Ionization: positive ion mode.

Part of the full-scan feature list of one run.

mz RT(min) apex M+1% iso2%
142.962 0.19 3.3e1 - -
139.966 0.25 3.3e1 - -
117.938 0.29 3.5e1 - -
145.935 0.38 4.1e1 - -
118.945 0.41 4.4e1 - -
117.938 0.43 3.5e1 - -
143.961 0.49 4.7e1 - -
145.932 0.56 3.6e1 - -
135.946 0.62 3.7e1 - -
117.937 0.63 4.1e1 - -
112.111 0.67 3.5e1 - -
105.004 0.70 5.1e1 - -
130.020 0.70 4.0e1 - -
201.976 0.71 6.7e1 - -
151.955 0.71 6.4e1 - -
105.965 0.71 4.4e1 - -
415.869 0.71 3.1e1 - -
214.917 0.72 1.2e2 - -
225.988 0.72 8.9e1 - -
224.993 0.72 8.5e1 - -
100.026 0.72 7.6e1 - -
312.919 0.72 7.6e1 - -
123.044 0.72 7.0e1 - -
255.941 0.72 6.1e1 - -
265.931 0.72 5.9e1 - -
239.970 0.72 5.8e1 - -
222.910 0.72 5.1e1 - -
183.966 0.72 4.9e1 - -
640.869 0.72 4.9e1 - -
153.951 0.72 4.6e1 - -
216.951 0.72 4.5e1 - -
382.924 0.72 4.2e1 - -
129.032 0.72 3.5e1 - -
114.990 0.73 1.4e2 16 -
151.037 0.73 1.3e2 - -
149.955 0.73 1.0e2 - -
263.935 0.73 8.6e1 - -
184.965 0.73 5.3e1 - -
442.869 0.73 4.2e1 - -
413.870 0.73 3.8e1 - -
230.894 0.73 3.7e1 - -
963.506 0.78 1.4e2 - -
1006.489 0.78 1.4e2 - -
1298.345 0.78 1.3e2 72 -
1341.326 0.78 5.8e1 - -
442.789 0.79 1.5e2 - -
888.514 0.79 1.3e2 - -
946.525 0.79 1.2e2 - -
1386.295 0.79 1.2e2 - -
778.624 0.79 1.2e2 - -
694.661 0.79 1.1e2 - -
207.893 0.79 1.1e2 - -
948.531 0.79 9.5e1 - -
1038.460 0.79 9.4e1 - -
1343.325 0.79 7.8e1 - -
210.887 0.79 7.5e1 - -
1428.278 0.79 9.5e1 - -
1264.328 0.79 9.4e1 - -
1180.387 0.79 9.0e1 - -
923.515 0.79 8.7e1 - -
1206.377 0.79 8.4e1 - -
1290.343 0.79 7.7e1 - -
1366.311 0.79 6.8e1 - -
1118.445 0.79 6.8e1 - -
1031.494 0.79 5.7e1 - -
214.850 0.80 1.4e2 - -
616.665 0.80 1.4e2 - -
784.580 0.80 1.3e2 - -
502.907 0.80 1.3e2 - -
171.019 0.83 7.3e1 - -
105.114 0.84 1.4e2 - -
104.358 0.84 1.2e2 - -
642.954 0.84 7.9e1 - -
104.403 0.84 6.9e1 - -
102.055 0.85 8.1e1 - -
214.060 0.85 5.9e1 - -
120.067 0.85 3.8e1 - -
605.005 0.86 6.7e1 - -
159.078 0.87 8.5e1 - -
219.025 0.87 6.8e1 - -
442.959 0.89 3.5e1 - -
405.005 0.90 5.5e1 - -
353.079 0.90 1.5e2 - -
516.998 0.92 1.3e2 - -
302.027 0.92 7.4e1 - -
427.087 0.92 5.6e1 - -
859.105 0.93 8.7e1 - -
482.022 0.93 8.4e1 - -
279.049 0.94 1.5e2 - -
145.051 0.94 1.3e2 - -
476.154 0.94 1.0e2 - -
163.062 0.94 1.0e2 - -
343.122 0.94 9.6e1 - -
360.148 0.94 8.6e1 - -
448.162 0.94 7.2e1 - -
385.084 0.94 4.7e1 - -
282.047 0.94 3.6e1 - -
495.008 0.95 1.3e2 20 -
738.123 0.95 9.4e1 - -
256.082 0.95 8.3e1 - -
302.132 0.95 7.2e1 - -
124.041 0.95 6.6e1 - -
397.040 0.95 5.5e1 - -
189.040 0.95 4.6e1 - -
157.016 0.95 4.5e1 - -
115.039 0.95 3.7e1 - -
249.040 0.96 5.8e1 - -
573.069 0.96 5.3e1 - -
129.018 0.96 5.2e1 - -
119.019 0.96 4.8e1 - -
277.099 0.96 4.4e1 - -
230.992 0.96 9.5e1 - -
531.054 0.96 3.6e1 - -
396.034 0.99 4.3e1 - -
397.032 0.99 3.3e1 - -
286.925 1.01 3.4e1 - -
157.017 1.01 3.2e1 - -
364.980 1.02 4.3e1 - -
130.087 1.03 7.8e1 - -
229.961 1.06 5.7e1 - -
230.990 1.11 4.7e1 - -
271.981 1.15 3.7e1 - -
377.028 1.15 3.5e1 - -
158.962 1.16 4.1e1 - -
256.085 1.16 3.2e1 - -
405.976 1.17 4.5e1 - -
124.043 1.17 3.6e1 - -
229.955 1.18 7.1e1 - -
129.021 1.18 4.7e1 - -
406.985 1.18 4.6e1 29 -
377.019 1.18 3.9e1 - -
294.098 1.18 5.0e1 - -
131.035 1.18 4.0e1 - -
482.094 1.19 3.4e1 - -
292.084 1.23 4.7e1 - -
443.961 1.25 4.5e1 - -
118.087 1.26 1.2e2 - -
148.046 1.26 5.7e1 - -
363.002 1.26 4.6e1 - -
348.054 1.27 1.0e2 - -
277.025 1.28 3.9e1 - -
302.133 1.29 8.2e1 - -
363.008 1.33 5.5e1 - -
130.967 1.33 4.9e1 - -
533.992 1.33 3.7e1 - -
117.941 1.38 3.2e1 - -
340.082 1.40 7.5e1 - -
294.101 1.40 6.2e1 - -
130.970 1.40 4.5e1 - -
150.060 1.42 8.9e1 - -
751.037 1.42 6.5e1 - -
357.984 1.42 3.8e1 - -
233.059 1.43 9.7e1 - -
162.024 1.43 8.3e1 11 -
750.027 1.43 8.0e1 - -
133.033 1.43 5.7e1 - -
294.097 1.44 5.6e1 - -
314.946 1.44 5.2e1 - -
721.071 1.44 4.5e1 - -
308.519 1.44 3.8e1 - -
1141.067 1.45 6.9e1 76 -
974.178 1.45 5.4e1 51 -
292.084 1.45 1.5e2 - -
735.068 1.45 1.2e2 - -
363.002 1.45 1.1e2 - -
1139.054 1.45 6.5e1 - -
427.988 1.45 5.9e1 - -
1110.073 1.45 4.2e1 - -
444.965 1.45 3.3e1 - -
348.047 1.46 1.1e2 - -
1139.070 1.46 5.8e1 - -
737.069 1.46 5.8e1 - -
752.034 1.46 5.4e1 - -
849.013 1.47 4.4e1 - -
832.986 1.47 4.2e1 - -
1109.063 1.47 3.5e1 - -
850.010 1.49 5.6e1 - -
669.108 1.50 4.0e1 - -
482.094 1.51 9.0e1 - -
318.041 1.53 4.6e1 - -
129.018 1.53 3.2e1 - -
129.022 1.54 3.4e1 - -
332.995 1.55 7.6e1 - -
635.985 1.55 3.9e1 - -
314.944 1.56 4.6e1 - -
196.048 1.56 5.2e1 - -
280.086 1.58 8.0e1 - -
851.029 1.58 4.3e1 - -
723.039 1.59 7.3e1 - -
390.050 1.60 9.1e1 - -
693.053 1.60 4.6e1 31 -
669.113 1.61 7.2e1 - -
722.026 1.61 6.6e1 - -
693.067 1.61 5.2e1 - -
606.013 1.61 5.0e1 - -
304.046 1.61 3.9e1 - -
804.033 1.61 3.3e1 - -
334.004 1.62 7.2e1 - -
427.985 1.62 6.7e1 - -
312.093 1.62 3.2e1 - -
